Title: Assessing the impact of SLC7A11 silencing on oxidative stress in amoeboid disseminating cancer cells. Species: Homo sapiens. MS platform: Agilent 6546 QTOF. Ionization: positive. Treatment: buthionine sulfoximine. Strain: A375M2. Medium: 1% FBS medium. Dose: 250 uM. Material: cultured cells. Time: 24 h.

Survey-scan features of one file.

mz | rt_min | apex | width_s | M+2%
125.036 | 8.52 | 1.5e4 | 10 | -
259.107 | 8.52 | 1.3e4 | 6 | -
277.117 | 8.52 | 1.2e4 | 6 | -
343.986 | 8.52 | 1.0e4 | 5 | -
595.189 | 8.52 | 8.5e3 | 10 | -
357.975 | 8.52 | 7.2e3 | 5 | -
130.065 | 8.52 | 7.1e3 | 7 | -
521.306 | 8.54 | 7.4e3 | 5 | -
647.047 | 8.56 | 2.4e4 | 11 | 11
158.026 | 8.56 | 2.1e4 | 11 | -
471.086 | 8.56 | 1.5e4 | 6 | -
477.100 | 8.56 | 1.4e4 | 11 | -
212.037 | 8.56 | 1.2e4 | 6 | -
248.065 | 8.56 | 1.1e4 | 5 | -
653.062 | 8.56 | 1.1e4 | 10 | -
669.029 | 8.56 | 1.0e4 | 6 | -
370.105 | 8.56 | 8.3e3 | 5 | -
631.075 | 8.56 | 8.2e3 | 10 | -
823.011 | 8.56 | 8.1e3 | 5 | -
267.079 | 8.56 | 8.1e3 | 5 | -
416.111 | 8.56 | 6.5e3 | 10 | -
675.044 | 8.56 | 6.4e3 | 12 | -
499.083 | 8.56 | 5.3e3 | 10 | -
829.027 | 8.56 | 5.3e3 | 10 | -
113.005 | 8.56 | 5.2e3 | 6 | -
202.071 | 8.56 | 5.1e3 | 10 | -
851.008 | 8.56 | 4.3e3 | 10 | -
633.061 | 8.56 | 4.2e3 | 6 | -
202.016 | 8.57 | 2.0e4 | 5 | -
376.116 | 8.57 | 8.5e3 | 9 | -
247.073 | 8.57 | 7.6e3 | 6 | -
493.066 | 8.57 | 5.0e3 | 10 | -
415.125 | 8.57 | 4.9e3 | 5 | -
213.535 | 8.57 | 4.5e3 | 5 | -
268.915 | 8.57 | 4.4e3 | 93 | -
866.975 | 8.57 | 4.3e3 | 10 | -
860.958 | 8.57 | 4.1e3 | 9 | -
397.304 | 8.59 | 8.4e3 | 5 | -
293.189 | 8.59 | 6.6e3 | 4 | -
198.940 | 8.61 | 2.1e4 | 65 | -
102.091 | 8.61 | 1.9e4 | 9 | -
123.116 | 8.61 | 1.4e4 | 9 | -
126.127 | 8.61 | 6.3e3 | 47 | -
440.860 | 8.61 | 6.1e3 | 48 | -
345.237 | 8.61 | 4.4e3 | 10 | -
182.927 | 8.61 | 4.2e3 | 32 | -
100.075 | 8.62 | 2.1e4 | 11 | -
469.362 | 8.62 | 6.5e3 | 4 | -
374.118 | 8.62 | 6.2e3 | 6 | -
510.826 | 8.62 | 4.6e3 | 33 | -
100.963 | 8.62 | 4.3e3 | 42 | -
176.979 | 8.64 | 7.4e3 | 39 | -
239.147 | 8.64 | 5.8e3 | 5 | -
146.972 | 8.66 | 1.3e4 | 10 | -
321.151 | 8.66 | 1.2e4 | 8 | -
158.969 | 8.66 | 8.1e3 | 64 | -
174.075 | 8.66 | 6.9e3 | 5 | -
352.934 | 8.66 | 6.5e3 | 33 | -
648.752 | 8.66 | 5.2e3 | 41 | -
893.168 | 8.66 | 4.6e3 | 13 | -
295.139 | 8.67 | 1.8e4 | 9 | -
224.094 | 8.67 | 1.6e4 | 5 | -
200.929 | 8.67 | 1.1e4 | 68 | -
109.943 | 8.67 | 1.0e4 | 44 | -
119.035 | 8.67 | 8.6e3 | 5 | -
360.017 | 8.67 | 4.7e3 | 4 | -
390.246 | 8.67 | 4.5e3 | 4 | -
629.398 | 8.69 | 1.8e4 | 6 | -
117.931 | 8.69 | 1.1e4 | 40 | -
278.906 | 8.69 | 1.1e4 | 64 | -
235.118 | 8.69 | 7.8e3 | 9 | -
724.507 | 8.69 | 6.6e3 | 5 | -
198.073 | 8.69 | 6.4e3 | 4 | -
116.034 | 8.69 | 5.6e3 | 6 | -
710.222 | 8.69 | 5.5e3 | 11 | -
327.154 | 8.69 | 5.3e3 | 5 | -
710.081 | 8.69 | 5.3e3 | 7 | -
709.796 | 8.69 | 5.0e3 | 6 | -
232.153 | 8.71 | 1.8e4 | 5 | -
144.065 | 8.71 | 1.4e4 | 5 | -
295.093 | 8.71 | 9.7e3 | 5 | -
828.084 | 8.71 | 8.2e3 | 6 | -
372.870 | 8.71 | 7.5e3 | 94 | -
827.920 | 8.71 | 7.1e3 | 7 | -
196.916 | 8.72 | 1.0e4 | 43 | -
709.935 | 8.72 | 5.9e3 | 7 | -
648.759 | 8.72 | 5.2e3 | 13 | -
422.198 | 8.74 | 9.7e3 | 4 | -
229.153 | 8.74 | 7.1e3 | 4 | -
485.357 | 8.74 | 5.9e3 | 5 | -
297.141 | 8.74 | 5.4e3 | 5 | -
397.218 | 8.74 | 5.0e3 | 7 | -
212.879 | 8.74 | 4.6e3 | 41 | -
654.770 | 8.74 | 4.4e3 | 28 | -
565.313 | 8.76 | 1.9e4 | 5 | -
345.151 | 8.76 | 1.0e4 | 7 | -
306.190 | 8.76 | 7.7e3 | 5 | -
340.745 | 8.76 | 6.5e3 | 4 | -
275.159 | 8.76 | 6.4e3 | 5 | -
335.243 | 8.76 | 5.2e3 | 4 | -
